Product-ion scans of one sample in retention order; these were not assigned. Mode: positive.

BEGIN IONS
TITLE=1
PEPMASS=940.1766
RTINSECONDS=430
99.0774 19
101.0932 23
108.0838 29
115.0730 37
117.0870 79
137.1023 28
157.1178 19
166.1286 39
175.1328 100
176.1351 22
195.1492 22
204.1509 29
233.1741 86
291.2176 78
291.7186 22
300.2228 28
425.3146 28
465.3441 36
599.4276 21
937.6156 28
938.1187 44
938.6310 51
END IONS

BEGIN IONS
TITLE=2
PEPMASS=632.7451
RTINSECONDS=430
99.0765 13
115.0745 9
117.0920 8
166.1237 11
175.1301 10
233.1727 17
247.0483 9
251.0515 9
290.1530 11
302.2054 8
447.2947 11
482.2429 9
505.3368 9
506.3359 8
563.3728 19
629.0928 100
629.1595 9
629.4281 68
629.7662 30
630.0990 14
630.4440 13
632.7456 36
END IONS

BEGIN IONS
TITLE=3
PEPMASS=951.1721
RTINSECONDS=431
99.0764 43
101.0927 50
117.0876 84
157.1178 42
159.1372 43
175.1317 88
186.1226 49
215.1451 75
233.1757 74
244.1656 98
273.1863 100
302.2067 81
331.2282 56
360.2487 63
389.2628 56
563.3834 64
621.4193 59
679.4576 50
737.4996 50
920.6530 45
921.1655 76
921.6584 47
END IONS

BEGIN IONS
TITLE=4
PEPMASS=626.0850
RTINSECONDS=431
117.0876 5
175.1282 2
193.7730 4
233.1734 3
291.1554 2
357.2059 3
540.0086 3
541.0063 3
622.0276 16
623.0321 100
624.0322 16
END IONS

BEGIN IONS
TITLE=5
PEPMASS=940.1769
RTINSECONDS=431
87.0402 21
108.0827 41
115.0743 42
117.0873 100
157.1205 30
166.1273 33
175.1324 91
195.1544 29
204.1528 47
233.1736 68
261.1376 21
262.1934 46
290.1581 21
291.2173 70
291.7166 22
407.2992 27
425.3109 20
445.3277 21
541.3940 24
937.6318 28
938.1234 53
938.6255 60
END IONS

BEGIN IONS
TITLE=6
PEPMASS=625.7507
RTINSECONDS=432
108.0825 2
193.7694 2
213.1217 2
357.2040 2
393.9708 3
475.9966 2
477.9869 3
540.0029 8
541.0063 2
558.0209 4
622.0293 100
623.0317 63
624.0337 14
END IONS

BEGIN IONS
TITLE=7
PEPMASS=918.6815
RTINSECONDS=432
101.0935 40
117.0885 90
157.1014 41
175.1315 96
186.1225 71
215.1454 82
233.1759 61
244.1667 100
273.1878 83
302.2088 64
331.2284 37
360.2502 46
389.2560 48
447.2928 63
505.3398 67
563.3765 75
621.4185 86
679.4617 89
737.5012 64
795.5433 56
796.5468 32
853.5839 54
END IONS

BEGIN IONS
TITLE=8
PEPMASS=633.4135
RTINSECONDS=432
99.0776 25
108.0810 35
117.0883 39
137.1022 22
175.1310 40
204.0920 16
233.1088 33
233.1753 40
290.1521 47
291.2162 15
313.1989 21
319.1826 27
365.1580 21
387.2305 20
447.2928 16
505.3389 15
563.3759 43
599.3125 22
629.4229 16
629.7672 54
630.1003 40
633.4193 100
END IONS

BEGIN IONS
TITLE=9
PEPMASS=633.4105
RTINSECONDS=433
81.0281 22
99.0764 28
108.0834 26
117.0890 56
137.1016 29
157.1183 35
166.1308 20
174.0706 41
175.1306 87
186.1261 33
203.0912 32
206.1381 23
233.1718 25
261.1320 25
425.1862 24
505.3344 23
539.2712 21
621.4133 33
629.7605 44
630.1002 24
630.4440 26
633.4089 100
END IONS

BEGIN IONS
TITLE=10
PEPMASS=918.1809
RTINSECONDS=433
101.0920 48
117.0875 85
157.1023 35
157.1189 36
175.1305 78
186.1222 100
215.1430 64
233.1759 70
235.1588 32
244.1650 78
273.1878 89
302.2076 75
331.2282 65
389.2592 56
447.2953 46
505.3326 51
563.3773 45
621.4218 75
679.4575 55
737.5028 67
795.5410 73
853.5854 44
END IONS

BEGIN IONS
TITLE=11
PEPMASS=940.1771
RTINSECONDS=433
99.0761 40
101.0922 22
115.0724 18
117.0884 29
137.1025 39
157.1200 45
159.1382 22
166.1271 26
175.1333 83
195.1482 21
233.1741 100
234.1777 21
262.1962 46
291.2209 59
349.2604 26
541.3981 18
657.4800 22
713.4106 16
715.5157 16
937.6296 38
938.1275 30
938.6353 61
END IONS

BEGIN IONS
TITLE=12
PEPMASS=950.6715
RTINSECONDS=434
101.0922 50
117.0868 66
157.1006 36
157.1201 38
175.1314 100
186.1224 86
215.1443 56
233.1758 48
244.1655 59
273.1878 50
302.2071 75
331.2248 57
331.7292 56
447.2893 55
503.3173 41
505.3351 68
563.3749 42
621.4196 74
679.4566 53
737.4980 76
795.5469 60
921.1559 46
END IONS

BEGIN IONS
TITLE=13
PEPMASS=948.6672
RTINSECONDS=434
99.0773 69
115.0720 49
117.0883 64
175.1316 63
186.1218 53
215.1440 69
233.1736 100
244.1633 84
273.1870 74
291.2175 51
302.2072 95
389.2711 45
447.2940 75
505.3382 75
563.3757 45
679.4672 56
737.5093 59
795.5488 47
853.5847 48
945.6382 59
946.1345 90
947.1461 52
END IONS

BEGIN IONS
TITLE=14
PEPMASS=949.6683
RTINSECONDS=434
99.0789 58
101.0949 51
117.0865 100
157.1223 36
175.1344 48
186.1237 54
215.1460 53
233.1754 35
244.1680 34
273.1868 51
291.2136 40
302.2079 47
331.2257 33
389.2483 43
505.3364 52
563.3687 33
679.4620 36
737.5004 48
920.6577 38
945.6450 79
946.1393 56
946.6362 56
END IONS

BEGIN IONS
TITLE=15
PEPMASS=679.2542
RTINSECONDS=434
117.0903 3
337.1033 47
338.1060 7
365.1363 100
366.1413 27
592.4089 2
END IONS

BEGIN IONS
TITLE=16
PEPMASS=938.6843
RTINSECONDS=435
87.0418 18
115.0734 21
117.0878 27
137.1034 19
157.1202 28
166.1267 18
175.1310 85
195.1494 22
203.0914 12
204.1555 19
215.1616 12
233.1756 100
261.1356 16
262.1963 25
271.2019 12
290.1560 14
291.2193 71
320.2428 19
349.2607 37
465.3441 13
934.1390 16
934.6508 12
END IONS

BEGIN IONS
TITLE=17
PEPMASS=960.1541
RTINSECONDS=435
99.0762 11
101.0932 7
117.0861 9
186.1226 9
233.1770 13
335.1660 8
418.2993 7
447.2853 16
468.3530 8
481.2363 7
505.3265 8
621.4136 8
680.3304 6
777.5146 7
795.5504 14
796.5472 8
932.6288 7
950.1777 6
957.1853 8
957.7042 19
958.1870 25
960.1640 100
END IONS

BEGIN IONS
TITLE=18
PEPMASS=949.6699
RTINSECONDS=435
101.0926 38
117.0892 53
175.1333 100
186.1227 52
215.1464 66
233.1718 44
243.1588 31
244.1657 40
273.1903 33
291.2169 32
302.2093 56
331.2259 33
360.2491 62
389.2674 30
418.2906 32
447.3013 27
621.4214 33
795.5432 36
945.6410 59
946.1430 96
946.6394 49
947.1462 27
END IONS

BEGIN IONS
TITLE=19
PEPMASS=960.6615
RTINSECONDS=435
99.0760 6
159.1409 7
175.1224 4
244.1653 6
264.1937 4
273.1971 4
310.2023 4
330.7139 4
348.2009 4
389.7766 4
447.3001 4
563.3808 4
621.4172 5
679.4726 5
737.5050 6
795.5447 4
957.1996 5
957.6874 11
958.1287 4
958.1820 11
958.6773 10
960.6586 100
END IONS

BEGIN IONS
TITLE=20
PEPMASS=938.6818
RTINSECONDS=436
87.0389 30
99.0757 42
101.0915 21
108.0807 28
115.0743 43
117.0884 52
157.1221 31
159.1365 33
166.1259 28
175.1303 75
195.1507 23
204.1544 65
215.1629 22
233.1741 100
262.1952 56
291.2191 77
320.2391 33
407.3098 26
425.3146 18
436.3239 18
483.3477 21
523.3848 17
END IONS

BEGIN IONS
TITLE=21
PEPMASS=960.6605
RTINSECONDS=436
99.0784 8
115.0686 4
117.0865 3
157.1192 5
175.1282 5
186.1208 5
233.1674 3
302.2018 3
329.1797 3
447.3010 6
506.3382 4
661.4640 3
679.4706 5
737.5056 4
795.5421 3
853.5828 5
957.1704 3
957.3478 3
957.6946 6
958.1870 12
958.6804 9
960.6634 100
END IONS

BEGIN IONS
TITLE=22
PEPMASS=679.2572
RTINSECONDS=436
175.1333 3
337.1067 45
338.1072 11
365.1373 100
366.1381 26
367.1411 3
371.2739 2
677.4321 3
END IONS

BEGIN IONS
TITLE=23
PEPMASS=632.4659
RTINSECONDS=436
87.0418 34
99.0774 47
108.0827 47
115.0712 44
117.0895 45
137.1033 28
166.1246 23
175.1316 68
186.1244 40
199.1717 16
215.1493 40
233.1803 23
243.1583 17
244.1568 20
259.8469 17
273.1844 19
389.2495 18
447.2975 17
628.7645 74
629.0926 100
629.4235 74
629.7595 34
END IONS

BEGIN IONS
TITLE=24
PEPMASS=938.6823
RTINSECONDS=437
99.0769 29
101.0933 22
108.0816 15
115.0717 24
117.0877 59
133.0832 16
137.1039 15
157.1218 34
166.1230 27
175.1319 100
195.1488 22
204.1553 35
224.1678 22
233.1729 88
262.1958 31
291.2172 54
291.7176 23
329.2457 18
349.2592 30
349.7540 16
407.3006 19
445.3292 21
END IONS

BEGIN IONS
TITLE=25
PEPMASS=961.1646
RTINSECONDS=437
99.0752 3
115.0715 3
117.0842 3
235.1587 3
331.2211 4
331.2598 3
389.2541 5
392.8618 3
505.3383 5
563.3683 4
621.4115 4
737.5021 4
795.5325 3
835.5558 3
854.5739 3
957.6899 10
957.7691 3
958.1822 12
958.6850 11
959.1842 7
959.6562 44
961.1661 100
END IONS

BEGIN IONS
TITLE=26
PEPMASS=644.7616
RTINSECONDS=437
117.0907 93
157.1220 73
175.1312 68
186.1223 86
232.1154 85
233.1769 100
244.1671 58
247.8274 59
268.1312 59
271.1655 77
273.1696 56
328.1869 71
387.2349 66
409.7708 74
438.2875 79
438.7950 70
447.2976 62
468.3151 82
525.3725 56
622.4258 60
641.1072 68
641.5594 86
END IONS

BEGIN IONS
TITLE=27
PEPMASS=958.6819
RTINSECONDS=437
99.0790 42
117.0890 78
157.1050 38
159.1384 36
185.1164 52
186.1212 43
215.1635 34
244.1652 55
273.1857 36
291.2227 48
389.2456 36
447.2963 63
505.3334 64
534.3822 39
619.4061 37
677.4557 34
679.4526 72
737.5070 55
795.5640 40
853.5777 47
957.1763 100
958.6781 95
END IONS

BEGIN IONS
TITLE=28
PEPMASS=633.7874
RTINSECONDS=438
99.0770 24
108.0815 91
115.0727 43
117.0886 100
137.1055 54
166.1251 30
173.1139 16
175.1309 59
185.1156 26
186.1224 23
195.1478 54
195.7999 23
214.1384 18
215.1440 36
233.1755 42
244.1649 18
273.1855 19
291.2178 18
293.2082 17
389.2573 15
505.3376 16
619.3884 16
END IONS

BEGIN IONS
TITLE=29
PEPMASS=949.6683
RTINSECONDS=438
101.0938 33
117.0886 49
157.1010 28
159.1368 24
175.1319 76
186.1266 31
214.1356 26
215.1477 30
233.1756 44
244.1667 33
273.1882 45
291.2213 24
302.2082 36
418.2901 25
447.2986 28
505.3420 29
679.4629 43
795.5460 27
945.6449 67
946.1415 100
946.6373 48
947.1315 27
END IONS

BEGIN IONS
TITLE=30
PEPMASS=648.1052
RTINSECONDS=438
87.0392 4
99.0771 3
101.0934 4
108.0832 3
117.0883 8
157.1183 6
166.1256 4
204.0922 4
213.1284 3
214.1129 3
233.1765 4
247.8295 5
261.1370 4
291.2180 3
337.1041 100
338.1050 16
357.2043 5
387.2235 4
438.2681 3
496.3284 3
621.4131 6
648.1093 25
END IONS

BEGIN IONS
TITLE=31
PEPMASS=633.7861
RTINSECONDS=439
99.0764 29
101.0937 16
108.0829 93
115.0708 28
117.0882 100
137.1047 43
157.1031 16
157.1189 28
166.1266 43
175.1309 51
186.1246 27
195.1474 27
195.8030 41
196.1392 17
215.1485 47
233.1743 61
244.1656 23
291.2180 19
389.2545 19
447.2935 22
505.3371 27
563.3763 16
END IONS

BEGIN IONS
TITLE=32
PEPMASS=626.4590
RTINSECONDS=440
87.0393 4
99.0800 3
101.0915 4
108.0831 9
115.0734 11
117.0878 22
137.1029 7
166.1268 6
175.1310 23
195.1481 5
204.1516 4
229.9203 3
233.1744 14
245.9354 6
246.9222 3
291.2156 5
393.9708 3
541.0097 10
559.0188 4
622.0254 4
623.0319 100
624.0344 26
END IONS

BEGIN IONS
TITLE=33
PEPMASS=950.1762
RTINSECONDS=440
101.0937 58
117.0886 66
175.1316 71
215.1464 45
244.1672 77
273.1888 55
291.2185 47
302.2060 74
331.2309 85
389.2493 42
447.2924 58
505.3399 65
563.3821 85
621.4207 93
622.4226 47
679.4667 100
737.5016 86
795.5473 94
853.5856 40
911.6229 47
946.1418 47
946.6395 40
END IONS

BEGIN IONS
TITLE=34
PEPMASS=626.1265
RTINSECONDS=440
87.0392 8
99.0771 10
101.0930 4
108.0827 22
115.0721 12
117.0882 33
137.1042 18
157.1203 3
166.1261 9
175.1319 29
176.1351 4
195.1483 7
204.1538 4
233.1734 16
245.9378 4
291.2174 4
367.2762 5
425.3115 4
541.0052 4
622.0292 13
623.0311 100
624.0344 21
END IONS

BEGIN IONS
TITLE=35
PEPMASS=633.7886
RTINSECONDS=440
81.0274 30
87.0408 45
99.0761 48
108.0831 89
115.0700 33
117.0869 100
137.1049 94
157.1223 82
175.1310 89
186.1213 26
195.1457 30
195.8025 42
215.1505 90
233.1760 92
244.1654 27
262.1936 26
302.2049 28
389.2502 50
447.2904 46
505.3327 35
564.3790 39
621.4109 26
END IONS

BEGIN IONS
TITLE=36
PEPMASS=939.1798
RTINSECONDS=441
99.0780 28
101.0930 23
108.0826 21
115.0728 24
117.0879 85
137.1050 16
157.1200 41
166.1275 26
175.1318 58
204.1522 26
233.1747 100
234.1773 13
262.1968 51
291.2163 69
291.7173 12
320.2356 33
320.7415 11
349.2572 29
378.2758 11
407.2975 22
465.3434 12
599.4393 14
END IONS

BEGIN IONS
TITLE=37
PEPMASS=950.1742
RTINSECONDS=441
99.0771 48
101.0915 45
115.0730 44
117.0880 97
175.1309 100
215.1458 65
244.1662 87
273.1868 89
302.2072 88
331.2252 49
331.7312 38
389.2553 63
447.2944 79
505.3372 68
563.3796 80
621.4177 97
679.4632 88
737.4973 79
738.5114 38
795.5470 92
853.5831 45
911.6285 43
END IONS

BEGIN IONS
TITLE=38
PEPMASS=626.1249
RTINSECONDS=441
87.0394 7
99.0764 9
101.0924 5
108.0830 24
115.0723 11
117.0880 37
137.1041 19
157.1194 6
166.1261 14
175.1321 29
176.1351 4
204.1522 5
233.1756 16
234.1770 4
245.9335 4
291.2194 5
349.2570 3
425.3109 4
541.0077 6
622.0289 12
623.0314 100
624.0308 20
END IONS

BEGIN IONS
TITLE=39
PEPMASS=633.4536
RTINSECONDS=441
87.0402 30
99.0773 29
101.0933 43
108.0819 100
115.0713 35
117.0884 92
137.1047 63
157.1206 36
166.1263 54
175.1306 63
185.1155 23
186.1243 36
195.1484 26
195.8032 61
215.1480 56
233.1734 36
244.1683 27
273.1905 24
389.2533 22
445.2752 24
447.2867 26
505.3351 32
END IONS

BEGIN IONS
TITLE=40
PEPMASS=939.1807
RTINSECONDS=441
87.0401 19
99.0759 31
101.0930 25
108.0835 33
115.0737 40
117.0883 100
137.1046 20
157.1206 31
159.1368 13
166.1248 26
175.1326 82
195.1482 19
204.1532 39
233.1756 79
262.1960 30
291.2189 61
291.7169 14
292.2255 14
320.2361 22
349.2586 27
407.3012 17
483.3521 18
END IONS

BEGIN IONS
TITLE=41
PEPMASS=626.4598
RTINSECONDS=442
87.0400 19
99.0770 17
101.0935 14
108.0827 54
115.0725 22
117.0879 75
137.1048 33
157.1202 13
166.1267 24
175.1317 76
195.1492 13
204.1525 8
233.1739 38
262.1967 6
291.2141 16
349.2580 7
367.2710 6
425.3097 9
483.3553 6
541.0087 6
623.0309 100
624.0342 25
END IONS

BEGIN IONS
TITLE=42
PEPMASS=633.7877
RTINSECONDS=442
81.0262 40
87.0406 26
99.0777 42
108.0830 92
115.0737 29
117.0879 100
137.1043 67
157.1200 32
166.1263 50
175.1313 81
186.1239 37
195.1463 25
195.8032 34
215.1487 51
233.1753 93
273.1884 25
291.2184 24
447.2872 27
505.3351 54
506.3377 22
563.3794 30
621.4115 22
END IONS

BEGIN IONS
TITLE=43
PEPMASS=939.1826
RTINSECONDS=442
87.0399 32
99.0775 38
101.0935 35
108.0833 34
115.0731 48
117.0884 68
137.1026 14
157.1211 25
159.1356 19
166.1297 13
173.1175 11
175.1320 100
195.1500 15
204.1532 19
233.1747 81
262.1950 39
291.2184 46
300.2248 12
320.2390 20
349.2577 24
465.3429 17
541.3959 12
END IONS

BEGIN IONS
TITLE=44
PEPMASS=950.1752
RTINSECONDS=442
101.0923 63
117.0873 79
175.1309 53
215.1436 49
233.1730 41
244.1645 72
273.1878 91
302.2108 70
331.2248 45
360.2514 40
389.2508 57
447.2961 62
505.3367 66
563.3777 88
621.4208 73
679.4592 100
737.4990 86
738.5046 43
795.5435 70
796.5492 45
853.5793 53
911.6260 60
END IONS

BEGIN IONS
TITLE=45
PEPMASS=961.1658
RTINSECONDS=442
99.0785 1
273.1855 1
331.2022 1
389.2536 1
447.2990 1
505.3434 1
563.3819 1
564.3848 1
621.4124 3
679.4583 2
737.5015 2
738.5149 1
795.5170 1
853.5916 3
911.6201 1
912.6243 1
953.7654 1
958.1854 5
958.6827 5
959.1918 3
959.6453 2
961.1655 100
END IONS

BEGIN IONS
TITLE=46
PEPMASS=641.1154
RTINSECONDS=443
81.0263 21
99.0767 29
117.0881 47
175.1327 25
186.1225 29
215.1439 24
233.1744 21
244.1647 25
247.8286 100
248.1650 23
267.1775 31
273.1881 24
286.8570 19
302.2050 19
380.2491 24
389.2550 23
438.2903 32
438.7911 26
467.3146 22
496.3279 19
505.3360 20
525.3483 19
END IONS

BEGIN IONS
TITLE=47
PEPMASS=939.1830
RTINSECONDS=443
87.0412 16
99.0773 36
101.0928 22
108.0822 47
115.0715 28
117.0886 94
137.1040 24
157.1210 23
159.1359 16
166.1251 15
175.1315 100
195.1481 17
204.1532 39
233.1739 91
262.1947 42
291.2180 64
291.7182 11
320.2385 22
349.2567 21
407.3025 17
465.3364 11
483.3539 14
END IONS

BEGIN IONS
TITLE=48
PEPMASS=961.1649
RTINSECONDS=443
115.0665 1
117.0849 1
175.1327 1
233.1721 1
389.2471 1
447.2954 1
505.3335 1
506.3300 1
563.3557 1
563.3834 1
621.4172 1
622.4246 1
679.4629 2
737.5048 1
795.5453 2
796.5488 1
853.5808 1
911.6305 1
958.1898 5
958.6852 9
959.1935 4
961.1667 100
END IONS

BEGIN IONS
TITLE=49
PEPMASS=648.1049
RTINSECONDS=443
99.0791 6
101.0933 5
108.0837 7
115.0730 8
117.0881 16
137.1043 10
155.0747 3
175.0681 6
175.1315 9
176.1329 4
186.1250 6
213.1230 5
232.1128 4
233.1738 6
249.0606 4
273.1870 5
291.2212 6
337.1053 70
338.1107 9
447.2979 5
621.4128 3
648.1080 100
END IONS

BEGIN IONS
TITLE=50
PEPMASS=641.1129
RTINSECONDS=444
81.0272 60
99.0773 76
117.0875 93
175.1324 65
186.1223 54
215.1473 61
228.8146 55
244.1665 94
247.8280 99
248.1648 100
267.1759 56
273.1856 60
302.2087 60
305.8719 69
331.2295 52
380.2437 69
409.7730 55
438.2876 79
438.7924 56
447.2923 88
467.3076 80
525.3554 54
END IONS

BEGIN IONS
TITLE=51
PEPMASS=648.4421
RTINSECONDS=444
101.0919 3
108.0835 9
115.0742 3
117.0883 16
157.1203 4
175.1328 11
203.0941 3
204.1570 5
233.1707 8
247.8236 4
249.0672 3
262.1974 3
267.1792 3
291.2174 5
337.1054 82
338.1100 8
342.2186 3
409.2678 4
416.7389 3
447.2931 3
621.4166 4
648.4413 100
END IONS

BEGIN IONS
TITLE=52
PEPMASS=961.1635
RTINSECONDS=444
175.1310 1
215.1527 1
273.1873 1
389.2514 1
447.2918 1
505.3324 1
563.3694 1
621.4217 2
679.4576 2
737.4904 2
738.5042 1
794.5306 1
795.5518 1
796.5431 1
853.5867 2
911.6202 1
957.6553 1
958.1821 5
958.6857 6
959.1932 3
959.6547 3
961.1636 100
END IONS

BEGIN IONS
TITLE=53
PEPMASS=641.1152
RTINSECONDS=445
99.0762 40
117.0880 71
186.1219 79
215.1447 61
228.8183 48
247.8292 55
248.1652 69
267.1777 100
273.1870 59
286.8578 40
302.2052 39
305.8717 39
380.2474 52
389.2494 38
409.2664 59
409.7656 47
438.2866 89
447.2940 72
467.3100 48
496.3313 61
525.3494 50
563.3751 41
END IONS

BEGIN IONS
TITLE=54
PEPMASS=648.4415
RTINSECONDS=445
99.0770 7
101.0932 4
108.0833 7
115.0714 3
117.0873 13
137.1050 3
157.1225 4
166.1238 2
175.1314 6
193.7706 4
194.7735 2
204.1540 5
233.1717 5
291.2165 3
302.2109 3
337.1054 66
338.1082 7
447.3029 2
505.3315 3
563.3760 4
621.4146 3
648.4417 100
END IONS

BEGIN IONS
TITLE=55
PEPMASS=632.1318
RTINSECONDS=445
87.0414 24
99.0777 29
108.0826 100
115.0728 39
117.0881 91
137.1041 58
157.1204 35
166.1267 39
175.1313 72
186.1236 28
195.1481 29
195.8046 30
206.1401 28
215.1479 50
233.1742 43
273.1896 18
389.2516 23
429.2820 20
447.2945 27
505.3365 27
563.3756 20
621.4160 23
END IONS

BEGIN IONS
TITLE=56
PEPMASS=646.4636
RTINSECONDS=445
81.0255 15
99.0769 18
108.0819 17
117.0866 29
137.1060 13
175.1318 17
193.7688 13
213.1281 13
233.1737 29
247.0448 9
248.1603 12
249.0656 10
261.1331 14
291.2114 9
305.8754 13
306.2047 12
337.1045 100
357.2104 10
363.9120 8
447.2971 10
467.3019 11
643.4550 9
END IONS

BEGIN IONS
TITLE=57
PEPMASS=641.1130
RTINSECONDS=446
81.0260 68
99.0773 44
117.0890 48
175.1312 61
186.1238 74
215.1427 49
233.1740 42
244.1666 67
247.8298 100
248.1641 53
267.1787 97
273.1862 50
325.2020 57
331.2067 38
380.2443 49
389.2513 42
409.2683 72
438.2878 86
447.2962 69
467.3078 64
467.8131 40
525.3527 52
END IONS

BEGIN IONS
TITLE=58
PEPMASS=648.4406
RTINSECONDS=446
87.0400 2
99.0774 3
101.0911 5
108.0821 3
115.0722 2
117.0880 6
166.1261 2
175.1296 3
194.1095 2
195.1449 2
215.1434 3
232.8025 2
233.1738 5
248.1650 2
267.1800 2
337.1055 42
338.1077 6
389.2534 3
505.3341 3
563.3787 2
621.4184 2
648.4420 100
END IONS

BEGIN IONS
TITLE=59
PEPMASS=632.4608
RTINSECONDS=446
81.0266 20
87.0391 52
101.0918 25
108.0833 100
115.0735 27
117.0876 94
137.1037 59
157.1192 38
166.1281 37
175.1328 76
186.1229 40
195.1468 21
195.8019 33
215.1504 47
233.1734 60
244.1660 28
273.1883 17
389.2483 25
447.2923 40
505.3351 38
563.3781 31
621.4167 25
END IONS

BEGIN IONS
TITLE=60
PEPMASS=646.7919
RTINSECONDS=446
87.0401 7
99.0757 13
117.0894 32
137.1024 14
174.0686 8
175.1323 16
193.7724 15
203.0958 7
213.1189 13
233.1340 12
233.1736 18
244.1606 8
249.0649 7
325.2165 10
337.1037 100
338.1078 9
357.2021 8
438.2841 10
447.2977 10
505.3351 7
563.3806 13
621.4189 12
END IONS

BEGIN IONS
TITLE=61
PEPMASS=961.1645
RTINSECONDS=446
389.2543 1
447.2918 1
505.3321 1
564.3606 1
621.4167 1
622.4224 1
679.4564 1
737.5020 2
738.5176 1
795.5478 1
853.5748 1
911.6416 1
958.1857 5
958.6853 5
959.1877 2
959.6406 1
961.1638 100
END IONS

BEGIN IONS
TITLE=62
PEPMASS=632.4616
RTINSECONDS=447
81.0274 19
87.0394 21
99.0764 32
108.0826 95
115.0733 18
117.0881 100
137.1040 59
157.1197 17
166.1262 61
175.1321 90
195.1486 36
195.8039 44
215.1505 55
224.1689 17
233.1757 43
273.1938 27
291.2175 18
389.2554 38
447.2943 49
505.3354 26
563.3791 31
621.4207 21
END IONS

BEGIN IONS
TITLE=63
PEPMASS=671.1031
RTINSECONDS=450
90.9734 6
158.9646 9
200.9421 9
226.9508 29
362.9329 8
388.8541 7
635.0198 11
647.6513 8
648.1069 82
648.2783 7
648.3006 8
648.4424 100
648.7757 53
649.1157 29
649.4517 7
650.1184 6
650.2669 7
654.8425 8
659.7359 9
667.4492 13
667.7899 11
668.1163 7
END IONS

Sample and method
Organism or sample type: Homo sapiens
Instrument: maXis
Clinical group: healthy
Material: skin
Data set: DrugMetabolism
